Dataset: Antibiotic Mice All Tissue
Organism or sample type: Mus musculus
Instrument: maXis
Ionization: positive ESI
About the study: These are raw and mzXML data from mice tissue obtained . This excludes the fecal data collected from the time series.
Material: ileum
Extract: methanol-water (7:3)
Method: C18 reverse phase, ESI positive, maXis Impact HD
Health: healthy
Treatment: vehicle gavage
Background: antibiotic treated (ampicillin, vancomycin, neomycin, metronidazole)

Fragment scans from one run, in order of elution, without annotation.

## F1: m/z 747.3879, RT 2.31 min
strong (>30%): 747.3945 535.2336
medium (5-30%): 262.1390 213.1600 448.2171 205.0894 601.2878 389.1248 274.0989 147.1094 486.2579 185.1608 375.1522 200.1389 212.1378 188.0879 187.0727 163.0352 244.1088 500.1885 391.1479 345.1727 189.0766 373.1682 435.1972 187.1132 297.2093
weak (<5%): 201.1187

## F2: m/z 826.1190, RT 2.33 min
strong (>30%): 622.0267 188.0695
medium (5-30%): 205.0953 623.0307
weak (<5%): 189.0729 206.0977 146.0593 624.0330

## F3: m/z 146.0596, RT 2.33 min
strong (>30%): 91.0554 117.0598 89.0396
medium (5-30%): 118.0639 143.0725 115.0553 144.0765 116.0597 142.0633 128.0463 90.0498 134.0549 119.0707 129.0407

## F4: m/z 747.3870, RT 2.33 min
strong (>30%): 747.3890
medium (5-30%): 262.1368 535.2347 373.1665 185.1631 213.1589 536.2292 448.1972 246.1038 188.0694 244.1285 389.1288 129.1060 387.1894 648.3315 274.0940 226.1060 297.1820 328.1370 245.0738 391.1907 287.0254 345.1779 205.0965 458.2609 78.8915 130.0879 384.2205

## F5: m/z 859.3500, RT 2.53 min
strong (>30%): 204.0844 704.3491 163.0581
medium (5-30%): 366.1385 325.1131 705.3528 173.0931 528.1885 852.3026 690.2512 532.2566 168.0669 454.7247 205.0918 274.1401 138.0541 367.1455 431.2078 616.2729 454.2165 145.0477 274.0858
weak (<5%): 169.0647 535.2513 706.3743 329.1756 853.3005 533.2556

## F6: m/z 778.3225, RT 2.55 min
strong (>30%): 204.0853 163.0607
medium (5-30%): 366.1406 704.3443 173.0915 138.0555 532.2595 186.0757 705.3624 528.1945 501.2616 775.3920 431.2143 454.2171 274.1395 205.0904 126.0537 213.1257 776.3875 145.0477 325.1183
weak (<5%): 454.7188 168.0603 529.1941 496.2475 187.0749 174.0932 535.7480

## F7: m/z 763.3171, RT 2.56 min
strong (>30%): 204.0863 704.3500 163.0591
medium (5-30%): 173.0939 760.4165 186.0755 366.1385 168.0636 205.0888 274.1347 532.2596 705.3536 431.2187 501.2719 690.2400 126.0531 145.0541 528.1956 138.0530 706.3478 761.4128 760.3498 295.0981 735.3463 367.1377 332.1419 325.1204 329.1786

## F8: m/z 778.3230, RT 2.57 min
strong (>30%): 204.0871 173.0914 704.3503 163.0591
medium (5-30%): 366.1346 501.2695 168.0651 431.2084 274.1453 532.2650 138.0545 145.0492 126.0512 186.0781 85.0274 274.1147 706.3480 705.3502 775.3933 127.0381 776.3423 325.1151
weak (<5%): 205.0887 533.2673 775.3520 690.2366 528.1905 152.0582

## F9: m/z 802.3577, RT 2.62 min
strong (>30%): 454.2317 802.3496 326.1695 477.1971 213.0853 243.1066 343.1938 460.1657
medium (5-30%): 459.1814 568.2678 185.0928 344.1541 442.1555 308.1584 455.2327 235.0952 327.1184 86.0975 478.1935 569.2795 443.1334 332.1101 437.1911 785.3400 217.0803 331.1302 339.1976 299.1285

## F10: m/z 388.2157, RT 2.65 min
strong (>30%): 215.1366 110.0726 227.1011 230.1337 240.1025 231.0969 197.1267 199.1034 86.0979 129.1012
medium (5-30%): 116.0727 132.1037 129.0675 259.0880 267.1087 243.1335 171.1102 130.0866 187.1057 195.0776 143.1189 187.0723 102.0569 213.0943 147.1150 173.0882 201.1247 167.0820

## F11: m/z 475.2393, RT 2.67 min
strong (>30%): 345.1349 327.1272
medium (5-30%): 346.1380 229.1254 328.1316 129.1010 215.1024
weak (<5%): 201.1185 347.1388 203.0994 302.1328 260.2026 187.1130 187.0933 259.1122 147.1195 147.1070 183.1136 211.1100 187.1507 231.0988 329.1110 102.0566 185.0909 197.0953 213.0963 155.0810

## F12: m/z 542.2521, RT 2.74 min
strong (>30%): 223.1074 251.1019
medium (5-30%): 136.0779 224.1099 203.1032 234.1460 245.1118 362.2100 540.3044 215.1386 226.1213 129.1038 244.1342 213.1625 175.1186 186.0844 282.1451 374.1496 540.2603 302.0960 187.0874 273.1234 189.1260 298.1762 344.1898 309.1643 227.0955 272.1249

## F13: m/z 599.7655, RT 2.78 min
strong (>30%): 136.0753 348.1167 366.1258
medium (5-30%): 235.1409 263.1341 234.1437 362.2043 213.1231 147.1113 203.0656 367.1295 215.1367 175.0707 465.1912 321.1068 433.2350 349.1177 338.1364 345.1722 201.1227 350.1217 229.1529 597.2971 137.0797 224.0976 277.1126 274.1362 567.2414

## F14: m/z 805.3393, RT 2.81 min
strong (>30%): 805.3438 129.1015 433.1736
medium (5-30%): 244.1287 226.1173 213.0835 373.1747 355.1591 434.1752 344.1245 716.2965 585.2458 130.1044 470.2273
weak (<5%): 337.1493 213.1261 587.2557 227.1227 460.1994 375.1821 641.3035 221.1021 427.1938 472.2560 244.0871 483.2412 84.0804 338.1489

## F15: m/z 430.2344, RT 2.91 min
strong (>30%): 215.1386 187.0705 242.1518 86.0980 244.1671 199.1799 229.1542 229.1209
medium (5-30%): 197.1282 173.1296 243.1335 225.1217 129.1037 205.0823 202.0829 216.1398 274.1903 147.1139 102.0563 131.1189 201.1224 227.1703 200.1359 183.1154 247.1174 175.1177 211.1077 173.0947

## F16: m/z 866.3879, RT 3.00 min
strong (>30%): 245.1839 866.3864 329.1451
medium (5-30%): 622.0342 86.0977 458.1861 409.2091 258.1051 246.1939 459.1912 240.0996 262.1406 863.3891 159.1124 864.4607 404.2479 510.2097 228.1288 203.0892 259.1107 263.0860 330.1492 314.1306 343.1644 760.3113 448.2192 85.0320 703.0335

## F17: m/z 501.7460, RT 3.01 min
strong (>30%): 245.0746 217.0803
medium (5-30%): 199.0720 232.1362 416.2585 315.1320 201.0854 345.2233 181.0590 246.0789 244.0929 344.1407 218.0838 187.1071 201.1239 175.1190 147.0739 229.1134 215.1395
weak (<5%): 185.1278 183.1121 157.0954 219.0864 217.1154 200.1003 173.1325 191.1171 286.1336

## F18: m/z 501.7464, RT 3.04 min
strong (>30%): 245.0747 217.0810 215.1389 273.1198 306.1654
medium (5-30%): 185.1286 175.0701 185.0883 286.1375 288.1543 187.1074 284.1954 199.1449 199.0696 229.1517 136.0747 181.0611 155.0780 219.1271 372.1896 157.1344 244.0954 416.2582 255.1109 171.1453 171.1104 187.0735 175.1142

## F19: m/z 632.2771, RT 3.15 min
strong (>30%): 301.1021 172.0594 259.0921 241.0814 243.1318 430.1436 215.1388
medium (5-30%): 371.1893 258.1076 102.0558 144.0662 187.1102 129.1014 231.0970 260.0915 201.1216 197.1285 372.1866 155.0776 188.1039 175.1185 431.1405 203.1391 213.0877 240.1017 230.1109 313.1112 132.1025

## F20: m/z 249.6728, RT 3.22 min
strong (>30%): 175.1176 86.0978 110.0725
medium (5-30%): 116.0718 130.0973 158.0923 84.0805 176.1184 145.0273 185.1035 112.0845 119.0505 177.0563 87.1000 140.0802 120.0795 84.0452 178.1367 136.0743 167.1149 195.1125 107.0552 130.0622
weak (<5%): 147.1094 166.0946 201.1239 102.0538 110.0230

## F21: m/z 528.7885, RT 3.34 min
strong (>30%): 230.0756 229.1526 187.1067 129.1020 215.1355 299.1715 228.1303 230.1496 217.1210
medium (5-30%): 416.2427 171.1133 201.1236 213.1590 159.0802 270.1776 197.1282 429.2756 130.0469 86.0967 243.1294 390.2135 115.0512 526.2927 213.0495 249.1147 370.1815 214.1189 416.1834

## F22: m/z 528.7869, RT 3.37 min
strong (>30%): 229.1530 230.0759 187.1073 215.1368
medium (5-30%): 136.0754 228.1277 343.1586 299.1694 230.1499 217.1151 203.0993 129.1010 284.1927 197.1235 282.1093 213.1541 183.1483 171.1133 169.0997 526.2946 185.1667 227.1796 201.1217 300.1507 526.3259 185.0547 200.1415 298.1402

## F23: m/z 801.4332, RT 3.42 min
strong (>30%): 599.3400 415.2161 397.2045 528.3001 203.1028 486.2527 581.3282
medium (5-30%): 468.2452 600.3429 286.1721 357.2102 510.2930 801.4384 274.1380 500.3051 314.1714 215.1367 326.1711 344.1816 529.3044 487.2625 571.3445 379.1965 416.2205 213.1199 469.2365 204.1009 243.1343

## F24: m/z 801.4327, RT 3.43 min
strong (>30%): 415.2174 599.3411 203.1034 397.2043 486.2533 528.3041 581.3286 286.1759 468.2451 600.3386 326.1687 344.1802
medium (5-30%): 500.3039 314.1702 274.1394 215.1395 416.2212 357.2121 510.2919 529.3019 398.2115 379.1996 441.2363 571.3405 243.1337 801.4351 487.2603 173.0920

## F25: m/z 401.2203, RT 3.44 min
strong (>30%): 215.1387 203.1006 175.1193 86.0975 199.1804 110.0710
medium (5-30%): 169.0970 326.1704 197.1277 129.1017 173.0925 241.1504 171.1099 136.0779 185.1280 308.1584 186.1226 201.1210 173.1296 185.0950 286.1757 157.1314 243.1341 225.1232 147.1138 116.0715 344.1780 199.1046

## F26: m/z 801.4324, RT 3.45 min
strong (>30%): 599.3380 415.2177 203.1024 397.2056 528.3012 486.2562 286.1761 468.2417
medium (5-30%): 510.2925 215.1378 344.1803 314.1693 799.3762 600.3352 326.1730 274.1411 581.3268 357.2095 500.3014 571.3420 529.2992 243.1302 398.2110 416.2198 399.2589 387.2204 379.1987 487.2556

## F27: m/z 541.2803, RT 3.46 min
strong (>30%): 187.1435 215.1384
medium (5-30%): 188.1464 458.2304 258.1421 480.1809 143.1184 275.1660 136.0752 228.1349 388.2561 331.1819
weak (<5%): 293.1481 147.1121 229.1514 279.1707 101.0701 201.1190 279.1345 129.1038 257.1649 295.1626 222.0701 86.0952 278.1153 197.1306 216.0951 169.1360

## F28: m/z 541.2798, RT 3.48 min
strong (>30%): 187.1430
medium (5-30%): 215.1375 188.1464 480.1715 187.1055 258.1470 147.1130 458.2273 129.1009
weak (<5%): 136.0744 257.1615 275.1642 278.1160 101.0720 313.1754 240.1320 295.1640 229.1159 293.1433 502.2960 279.1716 169.1359 222.0787 162.0566 200.1380 366.1313 279.1358 276.1681

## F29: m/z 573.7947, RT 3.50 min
strong (>30%): 231.0970 348.1750 201.1222 227.1746 199.1801 215.1390 147.1131 258.1477 328.2231 573.7972 187.1425 275.1704 458.2573 571.3472 415.2555
medium (5-30%): 357.1728 243.1345 571.2878 129.1019 244.1259 229.1146 203.1049 288.1152 187.1090 173.1285 228.1331 308.1274 349.1776

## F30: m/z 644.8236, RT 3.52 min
strong (>30%): 214.1174 285.1550 529.2236
medium (5-30%): 232.1394 430.1548 186.1219 400.1819 186.0863 383.1541 628.2960 416.2592 602.3191 512.1941 215.1191 197.0918 316.1136 644.8220 301.1137 169.0972 530.2245 158.0919 286.1569 501.2309 345.2218 413.1295 603.3215 600.2999 415.1828

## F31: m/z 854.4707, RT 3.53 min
strong (>30%): 668.3736 555.2894
medium (5-30%): 669.3713 651.3629 556.2825 652.3606 538.2604 640.3798 425.1763 670.3710 200.1006 356.1942 540.3094 228.1306 442.2120 213.1185 226.0860 232.1331 510.2784 258.1416 408.1543 523.2823 207.0575 229.1528 452.2514 177.0499 314.1361 641.3737

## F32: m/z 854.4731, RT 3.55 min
strong (>30%): 668.3718 555.2899 669.3806 538.2596 651.3447
medium (5-30%): 640.3644 556.2867 539.2719 442.2064 623.3500 854.4669 187.1095 527.2903 652.3439 177.0552 314.1475 229.1524 397.1780 207.0675 341.2183 268.1647 540.3096 311.1650 426.1814 510.2772 228.1339 200.1026 498.2462

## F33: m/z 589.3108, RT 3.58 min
strong (>30%): 215.1376 579.2839
medium (5-30%): 326.1710 129.1017 229.1511 177.0540 229.1199 308.1568 187.1080 397.2140 201.1245 231.1008 242.1514 251.1458 243.1330 136.0746 357.1770 225.1194 86.0945 187.1409 260.1881 162.0558 379.1932 327.1511 173.0919 587.3159 227.1046 213.0855

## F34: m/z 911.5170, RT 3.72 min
strong (>30%): 911.5219
medium (5-30%): 812.4636 163.0621 614.3484 242.1558 197.1276 207.0617 909.4421 509.2563 334.0800 190.0512 380.1861 288.1577 188.0275 186.1284 429.2396 406.1948 608.3607 648.3635 774.3878 295.1020 341.1900 595.1561 794.4272 209.0795 181.0529 573.2692 777.4310

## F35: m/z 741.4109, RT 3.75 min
strong (>30%): 177.0548 741.4135 511.2519 610.3126
medium (5-30%): 398.1617 207.0647 582.3303 628.3268 400.2157 326.2054 208.0606 497.2310 287.1363 326.1693 186.0818 339.1081 469.2365 213.0832 301.1060 215.1385 162.0489 223.1058 187.1049 384.1904 178.0530 277.1198 177.0226 512.2523

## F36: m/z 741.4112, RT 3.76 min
strong (>30%): 741.4138 177.0543 511.2446 207.0633 211.1446 398.1669 610.3086
medium (5-30%): 628.3415 582.3259 383.1937 480.2028 326.1981 183.1470 301.1052 285.1573 400.2083 215.1376 231.1202 497.2256 213.0859 327.2047 259.0913 611.3184 370.1784 274.1543 156.0691 231.1705 186.1247

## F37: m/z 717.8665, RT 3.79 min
strong (>30%): 186.0851 299.1687
medium (5-30%): 288.1305 260.1407 229.1560 182.0485 226.1183 715.8527 716.3643 228.1275 450.2071 187.0744 207.0610 213.1189 169.0653 147.1137 359.1610 234.1503 549.2892 631.3257 215.1334 374.1422 187.1028 472.2047 321.1549 286.1549 715.3918 314.2099

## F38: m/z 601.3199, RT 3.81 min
strong (>30%): 177.0534 186.1244 214.1172
medium (5-30%): 213.1228 86.0986 171.1132 201.1197 136.0742 375.1802 188.1522 129.0681 187.1115 295.1651 199.1729 356.2179 211.1123 265.1564 371.2295 130.0925 189.0826 147.1115 339.1992 116.0724 245.1265 143.1172 235.1055 375.2218 129.1016

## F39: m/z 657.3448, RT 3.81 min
strong (>30%): 245.1121 300.1519 645.3605
medium (5-30%): 413.2416 551.2424 347.0799 136.0731 657.3371 385.2468 212.1050 203.1016 247.1360 217.1227 207.0612 185.1597 177.0526 217.0763 440.2129 325.1811 438.1577 244.1266 259.0935 120.0850 199.0713 623.3002 371.1530 518.2272 358.2051

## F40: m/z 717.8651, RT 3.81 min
strong (>30%): 186.0849 299.1732
medium (5-30%): 288.1329 271.1733 717.8666 260.1365 300.1721 450.2073 261.1368 129.1014 187.0889 198.1221 189.0889 289.1323 568.7697 207.1033 335.1945 169.0618 569.2837 396.2298 234.1470 517.1891 226.1213 677.3372 549.2919 352.1019 474.1908 715.8283

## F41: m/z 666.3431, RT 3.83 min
strong (>30%): 628.3410 256.1666 629.3423 385.2083 215.1403
medium (5-30%): 303.1275 517.1972 666.3352 243.1311 175.1166 605.2907 404.1779 663.3047 476.2372 535.2183 202.0793 361.1768 439.2222 386.1622 478.2675 663.8092 136.0748 143.0824 275.1320 341.1410 211.1393 367.1997 335.2364

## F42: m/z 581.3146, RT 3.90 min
strong (>30%): 215.1384 563.2866 243.1332 326.1692 397.2069 379.2024
medium (5-30%): 251.1496 564.2892 308.1594 197.1272 173.0913 223.1538 415.2165 216.1418 492.2915 361.1954 286.1740 344.1795 145.0966 225.1217 510.2942 398.2099 331.1976 242.1470 327.1731 110.0710 185.1292 565.2881

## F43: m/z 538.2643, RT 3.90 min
strong (>30%): 171.1484 199.1427 530.2343
medium (5-30%): 187.1074 156.0765 212.1033 201.0872 531.2426 319.1384 200.1451 185.0916 270.1813 120.0799 201.1238 172.1518 173.0922 171.1125 110.0697 229.1530 362.1532 433.1818 536.2752 272.2031 375.1627 129.1010 228.1313 229.1215 235.1057

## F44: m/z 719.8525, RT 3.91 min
strong (>30%): 628.3444 719.8564 629.3482
medium (5-30%): 361.1832 201.1212 175.1192 416.2168 398.2053 315.1669 648.3088 173.1308 630.2972 717.4086 630.3508 290.1461 504.2931 499.2554 386.1683 303.1318 502.2915 217.1178 535.2195 215.1417 240.1301 285.1199 371.1880 489.2707 399.2069

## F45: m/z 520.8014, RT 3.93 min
strong (>30%): 177.0538 127.0874 155.0810
medium (5-30%): 413.2015 136.0772 169.1327 197.1275 147.1127 178.0586 248.1604 145.0279 252.1337 120.0817 129.1018 345.1135 217.0813 215.1387 265.1577 201.1237 263.1378 128.0899 86.0981 213.1264 361.2446 156.0832 330.1605 323.2063 171.1483

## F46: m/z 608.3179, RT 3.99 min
strong (>30%): 249.1223 387.1651 231.1124 259.1069 244.1645 405.1792 277.1187 101.0718 276.1323 502.2527 568.2969 601.3216
medium (5-30%): 120.0831 503.2530 373.2087 406.2314 608.3137 388.1695 355.1969 211.1435 232.1140 250.1262 439.2563 245.1694 215.1389 406.1880 606.3088 201.1232

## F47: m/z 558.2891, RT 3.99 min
strong (>30%): 205.0990 160.0787 413.7314 233.0965 159.0924 127.0860 155.0800 217.0814 120.0820 104.0538 272.1723 215.1362 136.0757 390.2148 191.1012 187.1423 86.0974 414.2373 175.1153 110.0716 189.0860 533.2805 201.1202 243.1317 331.1610 299.1700 558.2887 263.1415

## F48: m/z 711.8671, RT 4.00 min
strong (>30%): 229.1533
medium (5-30%): 230.1581 185.1639 213.1604 711.8632 462.2639
weak (<5%): 486.2521 244.1302 495.2598 355.2310 496.2791 231.1178 478.2636 487.2571 328.1874 217.1148 203.1183 177.0518 261.1570 468.3077 480.2814

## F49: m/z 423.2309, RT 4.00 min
strong (>30%): 159.0897 136.0757 141.0671 186.0863 147.1111 129.0997 246.1767 130.0879 340.1945 120.0771 274.1162 302.1086 124.0873 175.1161 254.1485
medium (5-30%): 86.0977 201.1204 229.1499 228.1347 110.0714 84.0827 158.0928 137.0803 244.1643 215.1329 415.1932 156.0775 183.1489

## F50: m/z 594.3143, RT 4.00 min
strong (>30%): 462.2684 478.2594 463.2678
medium (5-30%): 554.2424 337.2542 480.2707 263.1399 460.2475 244.1625 199.1061 126.0237 258.1509 481.2841 189.0883 201.1283 229.1133 136.0786 227.1749 222.0741 120.0827 500.2737 243.1377 143.0828 231.1101 147.1116 227.1030 299.1406 319.2317

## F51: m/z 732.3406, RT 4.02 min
strong (>30%): 438.2376 480.2763 732.3380 481.2824
medium (5-30%): 462.2689 261.1214 498.2836 126.0230 120.0824 439.2429 463.2675 337.2499 129.1015 363.1796 215.1405 482.2702 348.1545 186.1217 262.1242 187.1122 464.2853 147.1132 213.1587 492.2291 516.2885 292.1918 387.1686 469.7599
